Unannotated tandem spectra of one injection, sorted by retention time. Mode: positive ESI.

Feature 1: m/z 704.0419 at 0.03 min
strong (>30%): 644.0086
medium (5-30%): 349.3364 602.0283 622.0477 643.9474 645.0219

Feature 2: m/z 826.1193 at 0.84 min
strong (>30%): 188.0697 622.0290
medium (5-30%): 189.0708 205.0959 623.0326
weak (<5%): 146.0581 539.9994 624.0386

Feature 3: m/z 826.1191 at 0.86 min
strong (>30%): 188.0697 622.0293
medium (5-30%): 189.0727 205.0955 623.0358
weak (<5%): 146.0587

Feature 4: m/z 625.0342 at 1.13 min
strong (>30%): 622.0305 623.0331
medium (5-30%): 477.9902 540.0076 558.0173
weak (<5%): 331.9529 393.9716 413.9763 415.9753 455.9871 475.9924 541.0121

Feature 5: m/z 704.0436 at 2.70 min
strong (>30%): 644.0074
medium (5-30%): 643.9520 645.0071 646.0215
weak (<5%): 602.0231

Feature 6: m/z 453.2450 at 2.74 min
strong (>30%): 120.0807 233.1625 445.2515
medium (5-30%): 103.0511 104.0603 112.0853 115.0880 116.0745 121.0824 130.1022 158.0930 172.0681 173.0917 175.1170 198.0856 201.0879 226.0852 238.0808 243.1427 257.1617 271.1358 301.1136 314.1798 446.2628
weak (<5%): 208.1029 354.1843 371.2108 382.1695

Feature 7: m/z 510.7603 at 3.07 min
strong (>30%): 235.1072
medium (5-30%): 120.0790 130.0637 157.1327 158.0925 175.0858 175.1175 190.0838 217.0959 236.1084 243.1448 257.1599 263.1006 314.1789 445.2502
weak (<5%): 172.0743 173.0891 198.0855 201.0849 218.0816 255.1050 264.1063 271.1386 283.1009 301.1136 376.1842 428.2274 446.2509

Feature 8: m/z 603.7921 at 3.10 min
strong (>30%): 120.0798 169.0601 175.1185 284.0865 302.0967 445.2508 574.2933
medium (5-30%): 141.0649 158.0914 187.0696 201.0856 233.1626 235.1066 243.1436 256.0908 257.1595 261.1602 263.1028 314.1805 320.1248 370.1605 403.1599 404.1588 421.1701 428.2238 431.1534 446.2533 575.2975

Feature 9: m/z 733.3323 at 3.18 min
strong (>30%): 185.0551 187.0700 242.0762 445.2502 574.2932 645.3310 646.3325
medium (5-30%): 120.0801 159.0741 175.0703 175.1185 203.0657 244.0892 260.0875 274.1037 284.0856 302.0997 320.1211 341.1075 359.1189 361.1339 388.2296 389.1281 446.1493 446.2523 543.1675 561.1801 575.2972

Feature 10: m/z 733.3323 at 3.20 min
strong (>30%): 175.0699 185.0543 187.0697 242.0769 445.2506 574.2943 645.3313
medium (5-30%): 120.0791 130.0483 159.0763 175.1177 203.0655 244.0925 260.0872 284.0875 302.0975 320.1215 341.1084 359.1179 361.1347 389.1290 428.1420 446.1526 446.2535 543.1689 561.1754 575.2939 646.3322

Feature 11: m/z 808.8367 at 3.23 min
strong (>30%): 256.0903 442.1571 445.2490 574.2892 645.3329 646.3339 758.4097 808.8364
medium (5-30%): 175.1161 187.0677 242.0737 257.1016 285.1193 313.1056 354.0702 414.1535 424.1403 428.1406 443.1536 446.2532 481.1709 499.1733 512.1432 540.1051 614.1879 712.1941 759.4135 761.2693

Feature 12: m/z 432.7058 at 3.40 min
strong (>30%): 235.1058
medium (5-30%): 118.0843 120.0780 130.0641 169.0583 172.0698 173.0901 175.0859 175.1073 190.0837 198.0844 201.0858 217.0954 218.0787 236.1084 247.1066 263.1006 376.1826
weak (<5%): 86.0972 115.0468 119.0728 119.0901 129.1016 157.1321 185.1268 226.0826 243.1474 275.1039

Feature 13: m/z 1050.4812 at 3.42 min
strong (>30%): 489.2261 562.2434 633.2811 762.3207 1050.4656
medium (5-30%): 120.0781 289.1463 302.0914 403.1545 418.1856 421.1646 431.1484 433.2017 449.1603 471.2157 490.2306 516.2365 534.2488 544.2318 545.2387 602.3065 605.2911 615.2742 634.2846 734.3282 763.3276 819.3408 876.3595

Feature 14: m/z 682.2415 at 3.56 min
strong (>30%): 120.0794 682.2433
medium (5-30%): 121.0852 253.1123 267.1484 425.1420 434.1488 437.1495 482.6531 483.1683 542.1803 552.1705 616.2238 622.0293 638.7223 649.1837
weak (<5%): 205.0982 235.1108 238.0826 240.1342 271.1439 337.1510 368.1227 479.1904 542.6948 615.7205 639.2306 650.1768

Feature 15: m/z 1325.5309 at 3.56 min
strong (>30%): 611.2418 740.2854 741.2884 869.3340 926.3519 1073.4197
medium (5-30%): 244.0903 373.1363 382.1746 430.1557 497.1990 586.2546 594.2172 612.2455 715.2971 723.2528 742.2892 851.3160 852.3044 870.3311 908.3389 909.3300 927.3505 1045.4241 1056.4061 1074.4219 1220.4879 1221.4866

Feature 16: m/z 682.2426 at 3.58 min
strong (>30%): 120.0799 682.2333
medium (5-30%): 118.0862 130.0509 169.0583 170.0606 175.1076 187.0675 238.0812 240.1351 244.0961 253.1118 268.1372 271.1276 295.1043 325.0941 337.1496 437.1502 440.1352 482.6520 491.6628 552.1747 594.1653 604.1797 616.2051 622.0263 638.7230 649.1912

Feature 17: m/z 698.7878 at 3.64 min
strong (>30%): 120.0801 177.0861
medium (5-30%): 103.0538 121.0841 159.0762 178.0877 207.1113 214.1189 230.0775 235.1089 240.1332 244.0930 267.1505 268.1257 306.1444 324.1532 337.1499 344.1182 354.1754 382.1730 480.1761 497.1974 498.1970 566.2225 594.2159 611.2402
weak (<5%): 327.0938 430.1551

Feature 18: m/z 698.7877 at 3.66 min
strong (>30%): 120.0796 177.0866
medium (5-30%): 121.0835 159.0753 178.0884 207.1119 230.0760 235.1073 240.1327 244.0906 268.1276 306.1431 324.1544 337.1498 382.1721 497.1989 594.2149 611.2415
weak (<5%): 217.0951 267.1481 316.1199 327.0933 354.1759 373.1353 430.1558 480.1755 549.1936 566.2194

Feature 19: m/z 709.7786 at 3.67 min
strong (>30%): 120.0791 177.0868
medium (5-30%): 121.0836 129.0992 131.0822 159.0801 178.0909 199.0673 207.1101 214.1182 217.0975 231.0649 235.1080 240.1309 244.0928 295.1401 306.1526 324.1622 337.1571 345.1097 346.1361 354.1769 383.1528 480.1686 519.1876 547.1664 571.2045 634.1946

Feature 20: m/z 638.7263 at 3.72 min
strong (>30%): 120.0797 565.1918 638.7241
medium (5-30%): 121.0837 166.0852 240.1347 317.0918 325.0966 337.1482 376.1240 437.1481 440.1450 454.1387 463.1560 482.6541 483.1495 483.6517 491.6537 492.1538 542.1831 552.1774 556.6722 565.6940 566.1923 570.1458 616.1592 630.2142
weak (<5%): 505.1698

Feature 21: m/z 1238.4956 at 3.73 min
strong (>30%): 497.1983 611.2422 740.2851 741.2858 869.3267 926.3493
medium (5-30%): 244.0926 373.1367 382.1724 430.1550 498.2027 566.2176 594.2175 612.2374 628.2596 722.2752 723.2616 742.2972 851.3181 852.3051 853.3043 870.3269 909.3240 910.3283 927.3497 1045.4250 1073.4165 1074.4187

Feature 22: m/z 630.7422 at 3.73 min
strong (>30%): 120.0804 166.0848
medium (5-30%): 121.0807 177.0988 213.0475 230.0786 240.1325 313.1543 337.1492 447.1978 519.1742
weak (<5%): 102.0542 103.0540 129.0980 131.0464 178.1061 245.0795 341.1049 382.1737 392.1547 439.1105 521.1760 571.2058 572.2041 576.2103 594.2198 618.2179 625.1848

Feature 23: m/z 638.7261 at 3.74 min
strong (>30%): 120.0795
medium (5-30%): 121.0833 166.0862 177.0991 240.1338 325.0999 337.1505 437.1454 440.1393 483.1487 491.6597 552.1663 565.1890 565.6924 616.1633 633.1786 638.7272
weak (<5%): 268.1290 311.0989 376.1196 390.1078 437.1101 451.0752 454.1417 533.6644 542.1951 556.6797 630.2174

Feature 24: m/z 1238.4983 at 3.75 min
strong (>30%): 497.2002 611.2433 740.2862 741.2834 869.3284 926.3528
medium (5-30%): 230.0779 244.0919 373.1343 382.1720 430.1526 498.1968 499.2126 594.2168 612.2330 628.2645 723.2577 724.2601 742.2934 852.3066 853.2994 870.3291 909.3260 910.3106 927.3503 1056.4000 1073.4165 1074.4176

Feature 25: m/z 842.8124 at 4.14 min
strong (>30%): 221.1261 232.1399
medium (5-30%): 84.0804 120.0801 129.1000 145.0615 157.1021 158.0955 159.0772 160.0735 184.0733 187.0710 205.0853 221.0954 222.1312 233.1405 240.1363 242.1085 243.1304 245.0813 246.1357 249.1203 274.1060 306.1495 331.1316 375.1685 720.7630

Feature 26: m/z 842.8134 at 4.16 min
strong (>30%): 221.1286
medium (5-30%): 101.1090 120.0818 129.0990 145.0652 173.0861 176.1028 177.1019 184.0692 187.0685 205.0950 222.1318 232.1408 240.1395 249.1192 250.1242 306.1408 622.0248 677.9706 813.4827
weak (<5%): 203.1200 215.1215 274.0795

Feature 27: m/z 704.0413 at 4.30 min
strong (>30%): 120.0809 221.1279 232.1388 644.0115
medium (5-30%): 102.0571 127.0475 129.0995 136.0752 141.0644 145.0594 156.0772 159.0757 173.1259 175.1178 177.1058 184.0706 187.0648 222.1284 233.1438 240.1360 243.1268 249.1216 257.1927 306.1443 347.1721 460.2432 623.3146 645.0161

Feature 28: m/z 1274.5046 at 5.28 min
strong (>30%): 129.1003 230.1127 358.1721 462.2227
medium (5-30%): 119.0802 120.0809 136.0772 159.0905 185.0894 195.0734 226.1191 231.1151 242.1881 247.1409 341.1465 359.1758 463.2268 464.2320 469.2074 575.3044 576.3165 598.2419 674.3674 729.3010 761.3993 874.4880 875.4858 1274.5095

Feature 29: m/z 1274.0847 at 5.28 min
strong (>30%): 129.1005 230.1137 358.1728 575.3025 761.4047
medium (5-30%): 101.0691 119.0812 120.0799 159.0903 185.0907 226.1147 227.1185 231.1161 240.0914 247.1396 354.1772 359.1710 462.2203 469.2042 492.2135 576.3075 580.2530 598.2369 729.2866 762.4043 874.4875 875.4884 1271.6123

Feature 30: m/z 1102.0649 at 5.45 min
strong (>30%): 136.0738 147.0767 248.1226 270.1425 416.2139 440.2082
medium (5-30%): 120.0784 129.1003 130.0492 169.1006 173.1263 201.1181 216.1003 230.1105 231.0933 242.1519 247.1430 252.1411 283.1402 297.1534 311.1687 319.1633 359.1686 398.1989 400.2156 417.2161 684.3405 702.3308

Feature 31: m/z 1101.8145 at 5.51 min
strong (>30%): 120.0794 136.0752 248.1243 416.2129
medium (5-30%): 129.0999 130.0477 147.0747 169.0966 201.1206 216.0948 223.1084 230.1130 231.0949 247.1456 270.1440 276.1383 379.1625 398.2025 399.2065 417.2140 422.2004 440.2143 556.2702 585.2536 684.3286 702.3409 703.3386 815.4398

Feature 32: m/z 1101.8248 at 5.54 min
strong (>30%): 120.0800 136.0746 248.1243 416.2128 440.2101
medium (5-30%): 101.0705 129.1010 130.0465 147.0771 169.0951 201.1241 216.0967 223.1088 230.1126 269.1245 270.1432 311.1434 330.1829 398.1722 398.2042 399.1837 400.2101 416.1677 417.2126 544.2774 645.3235 702.3437 815.4250

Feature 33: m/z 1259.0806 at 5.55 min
strong (>30%): 416.2155
medium (5-30%): 120.0782 129.1002 136.0749 147.0759 169.0972 216.0979 248.1241 251.1020 270.1435 398.1998 417.2185 440.2130 585.2412 702.3469
weak (<5%): 219.1483 226.1144 230.1149 247.1500 249.1234 252.1260 288.1593 301.1513 311.1711 400.2225 441.2204 544.2776 815.4324

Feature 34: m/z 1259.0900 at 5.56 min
strong (>30%): 248.1234 416.2126
medium (5-30%): 101.0687 120.0803 129.1015 130.0487 136.0764 147.0761 169.0995 216.0951 230.1121 270.1435 376.1852 398.2029 417.2156 418.2162 422.1987 440.2108 544.2719 702.3405
weak (<5%): 173.1292 213.0867 319.1594 399.2066 400.2218 441.2168 556.2782 684.3380

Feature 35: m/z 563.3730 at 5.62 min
strong (>30%): 563.3780
weak (<5%): 378.6566 387.0387 431.2530 451.0361

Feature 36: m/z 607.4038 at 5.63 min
strong (>30%): 607.4006
weak (<5%): 180.0980 262.0948

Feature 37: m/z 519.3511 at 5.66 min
strong (>30%): 519.3486
medium (5-30%): 184.0722
weak (<5%): 124.9971 243.0656 287.1611 329.2619 361.0236

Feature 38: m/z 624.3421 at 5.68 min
strong (>30%): 622.0295
medium (5-30%): 255.2104 477.9887 540.0062
weak (<5%): 331.9528 393.9715 413.9771 415.9725 455.9865 475.9937 541.0100 558.0186

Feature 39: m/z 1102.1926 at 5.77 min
strong (>30%): 120.0793 136.0750 248.1239 416.2133
medium (5-30%): 129.1015 130.0488 147.0751 169.0953 201.1202 216.0967 229.1189 230.1125 231.0993 270.1438 288.1539 311.1432 398.2014 417.2133 440.2103 441.2156 511.2570 526.2605 556.2676 645.3164 702.3459 703.3452 815.4252 858.3493

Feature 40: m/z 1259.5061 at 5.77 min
strong (>30%): 248.1223 416.2137
medium (5-30%): 120.0803 129.0965 136.0742 147.0757 169.0956 216.0943 230.1095 249.1264 270.1428 398.1955 417.2198 440.2118 441.2232 526.2515 544.2780 702.3464
weak (<5%): 247.1426 287.1430 288.1560 311.1384 319.1563 399.1986 556.2647 815.4252 858.3387 944.4583

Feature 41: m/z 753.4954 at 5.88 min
strong (>30%): 753.5024
medium (5-30%): 104.1046 184.0730
weak (<5%): 101.0983 120.0785 136.0739 167.1162 327.0991 349.1523

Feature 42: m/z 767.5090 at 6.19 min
strong (>30%): 767.5123
medium (5-30%): 120.0810 129.1026 159.0901 184.0729 207.1102
weak (<5%): 86.0933 103.0733 104.1051 136.0727 147.0958 155.0823 181.1197 235.1059 282.1074 337.2725 365.1633 622.0298 625.5108

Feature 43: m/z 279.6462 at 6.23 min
strong (>30%): 124.9995 184.0727 190.9619 216.9780
medium (5-30%): 86.0980 98.9841 104.1059 110.9761 112.9905 136.9308 146.9971 149.0128 154.9404 162.9453 163.0161 166.0639 172.9502 180.9546 181.0249 189.0399 198.9698 203.0556 228.9789 240.0978 257.1056
weak (<5%): 165.0044 185.0746 246.9901

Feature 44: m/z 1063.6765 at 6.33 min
strong (>30%): 184.0730 520.3415 544.3417
medium (5-30%): 104.1067 502.3318 521.3450 542.3238 545.3450 546.3475 1063.6776
weak (<5%): 185.0766 483.2493 522.3475 526.3311

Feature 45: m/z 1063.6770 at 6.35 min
strong (>30%): 104.1069 184.0736 520.3415 544.3410
medium (5-30%): 483.2492 502.3294 521.3455 526.3311 542.3235 543.3260 545.3447 546.3479 1063.6744
weak (<5%): 185.0760 258.1091 484.2529 522.3499 534.3555 1061.6633

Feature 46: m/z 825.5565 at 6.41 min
strong (>30%): 825.5576
medium (5-30%): 104.1070 184.0739 207.1083
weak (<5%): 120.0811 129.1008 136.0769 159.0937 185.0712 203.1583 235.0006 235.1064 257.1537 478.3214 483.2375 518.3184 530.3252 579.3350 822.6010

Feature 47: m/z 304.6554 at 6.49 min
strong (>30%): 184.0728 190.9627 216.9778
medium (5-30%): 86.0939 104.0867 104.1052 112.9875 117.0699 124.9971 131.0014 136.9313 149.0131 150.0163 154.9393 162.9420 163.0156 166.0677 167.0224 172.9530 180.9519 185.0741 198.9685 208.0526 228.9800 229.9798 240.0972 246.9863 258.0439

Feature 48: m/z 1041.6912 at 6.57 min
strong (>30%): 184.0731 496.3408 546.3566
medium (5-30%): 104.1064 478.3290 497.3439 547.3597 1041.6914
weak (<5%): 185.0757 498.3480 528.3455 548.3623

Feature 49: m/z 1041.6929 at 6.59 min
strong (>30%): 104.1068 184.0733 496.3407 546.3577
medium (5-30%): 478.3319 497.3443 518.3231 522.3551 528.3474 544.3402 547.3621 1041.6925
weak (<5%): 185.0780 258.1097 459.2459 460.2538 485.2708 498.3487 519.3277 520.3327 545.3438 548.3633 568.3430

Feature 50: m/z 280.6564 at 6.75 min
strong (>30%): 104.1064 149.0191 184.0729 190.9630 216.9786
medium (5-30%): 86.0983 98.9848 112.9890 124.9983 131.0037 136.9294 139.0287 154.9397 162.9455 163.0151 167.0229 172.9527 180.9591 181.0286 185.0724 192.9589 198.9673 210.9655 214.9640 228.9823 234.9937 254.9927 258.0381

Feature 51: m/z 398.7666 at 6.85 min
strong (>30%): 337.2085
medium (5-30%): 125.0024 163.0157 184.0728 198.9640 216.9799 319.1962 331.2216 338.2109 339.2182 355.2130
weak (<5%): 85.0313 104.1039 133.9729 136.9959 165.0028 172.9512 181.0233 185.9461 203.1823 208.0735 236.0625 262.2493 283.2670 313.2064 331.1754 337.1463 341.2122

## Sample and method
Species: Homo sapiens
MS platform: maXis
Sample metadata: material: plasma
Dataset: S aureus infection biomarkers
Tags: GNPS, Metabolomics, plasma, human
Accession: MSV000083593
